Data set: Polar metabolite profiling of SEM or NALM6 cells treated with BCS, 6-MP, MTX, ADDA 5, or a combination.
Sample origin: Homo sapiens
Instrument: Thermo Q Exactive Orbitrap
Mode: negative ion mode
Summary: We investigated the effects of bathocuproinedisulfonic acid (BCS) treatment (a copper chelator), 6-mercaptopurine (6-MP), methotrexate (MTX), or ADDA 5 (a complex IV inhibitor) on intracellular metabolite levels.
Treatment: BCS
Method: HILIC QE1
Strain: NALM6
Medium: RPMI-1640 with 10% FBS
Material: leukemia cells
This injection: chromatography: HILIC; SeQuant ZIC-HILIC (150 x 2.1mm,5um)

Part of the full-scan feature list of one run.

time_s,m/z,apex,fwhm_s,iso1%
129,276.012,2.0e6,8,24
129,304.040,1.9e6,6,11
129,527.035,1.9e6,6,24
129,199.994,1.8e6,8,-
129,224.039,1.7e6,6,-
129,438.992,1.6e6,12,20
129,279.045,1.5e6,7,17
129,136.041,1.5e6,10,-
129,381.982,1.3e6,13,-
129,177.067,1.1e6,10,-
129,187.134,8.7e5,17,-
129,226.182,8.5e5,13,-
129,443.038,7.3e5,6,-
129,240.078,6.9e5,6,-
129,289.933,6.8e5,6,-
129,255.985,6.6e5,6,-
129,348.001,5.7e5,11,-
129,543.030,4.5e5,5,-
129,74.025,4.3e5,19,-
129,87.009,4.1e5,11,-
129,165.997,4.1e5,8,-
130,241.085,5.7e5,5,-
131,458.068,4.0e6,6,25
131,214.145,3.0e6,6,-
131,260.050,2.7e6,11,18
131,348.067,2.6e6,5,16
131,163.077,2.5e6,16,-
131,526.167,2.5e6,6,27
131,164.059,2.3e6,8,-
131,400.062,2.1e6,6,16
131,430.072,2.0e6,6,16
131,232.073,1.7e6,5,-
131,295.899,1.5e6,8,-
131,231.975,1.4e6,6,-
131,386.082,1.4e6,5,21
131,241.145,1.3e6,5,-
131,204.078,1.2e6,10,-
131,159.103,1.2e6,11,-
131,170.986,1.2e6,10,-
131,428.057,9.7e5,6,24
131,414.078,9.6e5,5,-
131,504.073,9.5e5,8,24
131,246.089,9.2e5,5,-
131,256.156,8.3e5,5,-
131,145.087,8.0e5,6,-
131,199.098,7.5e5,10,-
131,277.010,7.0e5,7,45
131,296.024,6.5e5,6,-
131,268.066,6.4e5,6,-
131,271.979,6.4e5,5,-
131,237.125,6.0e5,15,-
131,412.974,5.9e5,8,-
131,289.120,5.5e5,4,-
131,297.896,5.1e5,6,-
131,550.079,4.8e5,6,18
131,141.092,4.7e5,16,-
131,287.050,4.4e5,6,-
131,166.015,4.2e5,8,-
131,561.970,4.1e5,8,-
131,297.027,4.1e5,3,-
131,548.957,4.1e5,5,-
131,344.036,4.0e5,14,-
131,275.069,3.9e5,8,-
131,228.078,3.6e5,10,-
132,584.111,1.9e6,5,30
132,351.004,6.1e5,13,-
132,258.171,5.4e5,11,-
132,550.115,3.7e5,6,-
132,471.992,2.9e6,6,17
132,157.087,2.4e6,8,-
132,428.002,2.2e6,8,22
132,373.992,1.9e6,13,19
132,163.052,1.8e6,8,-
132,225.008,1.5e6,5,-
132,183.103,1.2e6,8,-
132,267.063,1.1e6,6,-
132,505.122,1.1e6,4,33
132,267.099,9.8e5,5,-
132,167.017,9.4e5,24,-
132,185.082,7.6e5,10,-
132,243.161,6.6e5,5,-
132,394.993,5.9e5,15,-
132,256.073,5.4e5,5,-
132,321.073,5.4e5,10,-
132,315.111,4.6e5,5,-
132,169.087,4.2e5,16,-
132,600.106,4.1e5,5,-
132,331.142,4.0e5,6,-
132,262.030,3.9e5,7,-
132,154.963,3.8e5,10,-
132,149.072,3.8e5,6,-
132,248.105,3.7e5,18,-
132,627.050,3.7e5,6,-
132,291.064,3.7e5,5,-
132,305.011,3.7e5,10,-
132,261.135,3.4e5,3,-
133,497.094,5.1e6,12,21
133,260.029,3.3e6,6,31
133,491.107,2.1e6,10,21
133,513.068,7.7e5,8,51
133,398.004,6.7e5,5,-
133,572.110,5.6e5,5,16
133,330.002,5.6e5,10,-
133,425.109,5.1e5,6,-
133,429.023,4.0e5,6,-
133,417.106,4.0e5,6,-
134,105.046,5.1e6,16,-
134,106.017,5.0e6,16,-
134,137.036,4.8e6,27,-
134,134.049,4.4e6,14,-
134,109.041,4.4e6,27,-
134,253.047,4.0e6,8,-
134,112.041,3.2e6,16,-
134,94.030,2.6e6,14,-
134,123.020,2.4e6,14,-
134,117.046,2.2e6,10,-
134,229.023,1.9e6,17,22
134,119.025,1.9e6,13,-
134,140.035,1.8e6,14,-
134,519.072,1.7e6,6,45
134,139.052,1.5e6,18,-
134,108.046,9.9e5,10,-
134,86.025,9.7e5,18,-
134,82.030,8.9e5,13,-
134,661.058,8.2e5,8,24
134,353.007,7.4e5,15,-
134,275.008,5.8e5,6,-
134,207.078,5.6e5,14,-
134,421.018,5.5e5,8,-
134,515.035,5.2e5,5,16
134,361.153,4.8e5,5,-
134,108.033,4.7e5,6,-
134,433.137,4.2e5,6,-
134,385.035,3.7e5,18,-
134,551.057,3.6e5,14,-
134,125.036,3.6e5,8,-
134,536.097,3.6e5,25,25
135,435.063,3.9e5,6,-
135,121.036,7.8e5,5,-
135,126.986,5.5e5,24,-
135,247.073,5.3e5,29,-
135,99.009,4.1e5,10,-
135,213.974,3.5e5,11,-
135,751.550,3.4e5,8,-
137,167.046,2.4e6,22,-
137,153.023,2.1e6,11,-
137,182.038,8.1e5,8,-
137,235.492,5.6e5,16,-
137,819.561,3.6e5,6,-
138,577.144,3.9e5,16,-
139,279.993,5.2e6,13,14
139,560.993,3.6e6,11,28
139,129.056,2.6e6,18,-
139,561.149,2.6e6,11,-
139,207.012,9.9e5,11,-
139,222.000,8.9e5,10,-
139,279.017,8.0e5,14,-
139,339.084,7.6e5,8,-
139,125.988,7.4e5,13,-
139,843.560,6.5e5,10,-
139,645.062,5.3e5,10,-
139,235.019,5.1e5,14,-
139,184.992,4.2e5,14,-
139,254.013,4.1e5,7,-
139,789.549,3.5e5,6,-
140,126.996,3.2e6,14,-
140,168.013,2.3e6,25,-
140,197.013,2.2e6,13,-
140,176.035,2.1e6,16,-
140,128.993,9.4e5,14,-
140,552.094,9.1e5,16,-
140,199.010,8.1e5,6,-
140,110.025,6.9e5,33,-
140,534.047,6.2e5,12,39
140,480.976,5.9e5,7,10
140,326.976,4.7e5,10,-
140,232.024,4.7e5,4,-
140,167.072,4.7e5,13,-
140,111.009,4.4e5,13,-
140,120.004,4.2e5,10,-
140,133.012,4.0e5,13,-
140,129.031,3.9e5,11,-
140,152.035,3.9e5,10,-
140,124.040,3.5e5,18,-
142,135.051,4.5e6,6,-
142,413.954,2.4e6,11,17
142,192.067,1.2e6,21,-
142,212.003,7.3e5,13,-
142,562.152,6.3e5,13,-
142,121.036,5.4e5,10,-
142,167.020,5.4e5,13,-
143,278.013,5.2e6,14,-
143,177.031,2.0e6,14,-
143,624.103,5.8e5,11,-
143,114.986,5.7e5,14,-
143,135.015,4.9e5,8,-
143,325.022,4.7e5,11,-
143,222.023,3.9e5,4,-
143,276.045,3.9e5,17,-
143,871.592,3.7e5,10,-
143,175.051,3.6e5,18,-
143,492.073,3.5e5,32,-
143,369.964,3.4e5,11,-
145,290.061,1.3e6,22,-
145,322.003,9.0e5,16,-
145,193.026,8.1e5,14,-
145,115.004,5.9e5,43,-
145,476.078,5.6e5,25,-
145,602.121,4.8e5,19,-
145,364.038,4.0e5,11,-
146,324.019,3.1e6,14,-
146,662.982,8.5e5,10,33
147,213.964,2.7e6,11,-
147,591.159,1.7e6,11,29
147,263.068,8.3e5,19,-
147,461.042,6.6e5,16,-
147,131.072,6.4e5,19,-
147,164.036,5.8e5,14,-
147,312.996,5.2e5,16,-
147,259.054,5.1e5,18,-
147,226.182,4.7e5,5,-
147,408.006,4.1e5,15,-
147,283.010,3.9e5,5,-
148,620.041,2.4e6,10,-
148,137.025,6.2e5,19,-
148,292.040,5.6e5,19,-
148,336.084,5.5e5,24,-
148,275.068,5.1e5,14,-
148,184.991,5.1e5,14,-
148,149.072,3.5e5,17,-
149,398.970,4.8e5,13,-
150,138.002,3.5e6,22,-
150,366.067,1.3e6,15,-
150,143.071,7.2e5,22,-
150,323.089,6.1e5,21,-
150,621.044,6.1e5,11,-
150,642.023,4.0e5,6,-
150,172.025,3.8e5,6,-
150,351.084,3.7e5,8,-
150,339.103,3.7e5,22,-
150,245.057,3.7e5,18,-
150,386.044,3.6e5,13,-
151,384.980,1.7e6,12,-
151,381.956,1.0e6,11,-
151,382.015,3.7e5,6,-
151,119.062,1.1e6,13,-
151,350.009,1.1e6,10,5
151,219.078,9.6e5,30,-
151,235.073,8.8e5,14,-
151,747.051,7.6e5,11,-
151,381.961,7.5e5,10,-
151,195.030,6.8e5,16,-
151,217.062,6.7e5,13,-
151,151.040,6.0e5,10,-
151,99.009,5.8e5,30,-
151,200.998,5.0e5,32,-
151,869.576,4.2e5,14,-
151,152.035,4.1e5,19,-
151,793.545,3.8e5,22,-
151,871.592,3.5e5,18,-
153,403.964,9.4e5,10,-
153,764.971,3.7e6,11,34
153,306.020,3.6e6,11,12
153,185.003,3.4e6,14,-
153,163.051,2.8e6,38,-
153,522.084,2.2e6,22,28
153,284.024,1.6e6,15,17
153,101.061,1.2e6,21,-
153,353.100,1.1e6,18,-
153,205.062,8.9e5,18,-
153,166.054,8.4e5,46,-
153,273.054,7.4e5,22,-
153,164.059,7.3e5,13,-
153,233.057,7.0e5,13,-
153,548.063,6.8e5,8,27
153,293.078,6.7e5,16,-
153,213.024,6.1e5,29,-
153,848.603,5.4e5,40,-
153,380.974,5.2e5,12,-
153,577.090,4.8e5,10,14
153,125.007,4.6e5,13,-
153,319.970,4.2e5,13,-
153,736.089,3.8e5,8,-
153,237.125,3.8e5,24,-
153,332.035,3.8e5,7,-
153,350.082,3.4e5,12,-
154,407.002,2.1e6,20,-
154,449.013,8.2e5,18,-
155,545.046,2.9e6,27,25
155,338.100,1.8e6,26,-
155,426.955,1.5e6,13,18
155,210.023,1.3e6,14,-
155,605.972,1.2e6,9,24
155,190.055,1.2e6,21,-
155,692.993,9.0e5,9,30
155,378.041,8.8e5,20,22
155,167.083,6.0e5,13,-
155,444.977,5.3e5,12,-
155,172.958,5.2e5,14,-
155,75.009,4.8e5,32,-
155,158.082,4.3e5,13,-
155,362.028,4.1e5,14,-
155,139.023,3.7e5,13,-
155,392.009,3.4e5,21,-
155,411.964,3.4e5,13,-
156,126.012,2.6e6,13,-
156,128.009,8.3e5,14,-
156,191.046,7.7e5,24,-
156,215.956,7.1e5,16,-
156,311.007,6.8e5,12,-
156,337.981,5.7e5,14,-
156,197.977,5.6e5,8,-
156,195.078,5.2e5,16,-
156,415.007,5.0e5,17,-
156,416.096,4.7e5,10,-
156,236.068,3.8e5,16,-
156,335.965,3.5e5,14,-
157,410.961,1.9e6,15,-
157,353.995,3.5e5,14,-
158,261.937,2.0e6,14,-
158,350.046,8.2e5,22,-
158,186.114,7.5e5,25,-
158,183.012,7.2e5,30,-
158,225.052,5.2e5,6,-
158,179.001,4.5e5,8,-
158,270.062,4.3e5,8,-
158,210.041,4.1e5,32,-
158,92.022,3.9e5,8,-
158,74.991,3.8e5,8,-
158,219.012,3.7e5,13,-
158,371.017,3.5e5,11,-
159,310.003,5.1e6,13,-
159,135.030,2.0e6,45,-
159,209.057,2.0e6,25,-
159,266.013,1.8e6,13,11
159,175.025,1.6e6,57,-
159,468.018,1.4e6,31,-
159,222.982,1.3e6,25,-
159,183.984,1.2e6,21,-
159,265.029,1.0e6,17,-
159,309.019,8.1e5,22,8
159,182.046,7.2e5,19,-
159,295.040,6.7e5,15,-
159,533.993,6.2e5,15,14
159,113.025,5.6e5,22,-
159,192.054,5.0e5,14,-
159,222.023,4.0e5,14,-
159,371.060,3.8e5,13,-
159,126.020,3.8e5,6,-
159,139.994,3.7e5,13,-
159,354.987,3.5e5,10,-
159,188.035,3.5e5,8,-
161,352.991,2.3e6,14,-
161,339.030,5.0e6,18,12
161,148.994,3.3e6,37,10
161,250.018,1.1e6,31,-
161,212.057,1.1e6,19,-
161,199.961,9.6e5,24,-
161,100.986,7.1e5,35,-
161,394.072,5.6e5,21,-
161,384.964,5.5e5,13,-
161,410.065,5.3e5,25,-
161,85.004,4.4e5,16,-
161,161.990,3.7e5,16,-
163,82.996,2.1e6,6,-
163,134.047,1.2e6,14,-
163,822.580,4.7e5,14,-
163,306.957,4.1e5,22,-
163,331.985,3.6e5,18,-
164,181.062,3.1e6,21,-
164,322.981,2.3e6,16,-
164,219.041,1.0e6,16,-
164,179.046,1.0e6,33,-
164,176.039,7.2e5,19,-
164,253.047,5.4e5,12,-
164,167.017,4.6e5,25,-
164,184.062,4.4e5,10,-
166,181.014,1.7e6,30,-
166,153.992,1.3e6,6,-
166,354.030,1.2e6,15,15
166,316.040,6.0e5,33,-
166,205.160,4.4e5,22,-
166,180.988,4.4e5,25,-
166,199.025,4.3e5,11,-
166,195.041,4.1e5,18,-
166,96.970,3.8e5,21,-
167,490.882,2.7e6,29,-
167,392.987,2.1e6,22,-
167,442.933,3.1e6,13,19
167,353.050,2.6e6,12,22
167,83.014,2.2e6,10,-
167,179.996,8.6e5,33,-
167,199.171,5.6e5,40,-
167,84.009,5.1e5,11,-
167,166.051,5.0e5,14,-
167,161.046,4.7e5,11,-
167,458.876,4.4e5,11,-
167,194.046,3.9e5,11,-
167,844.571,3.7e5,10,-
167,336.019,3.7e5,11,-
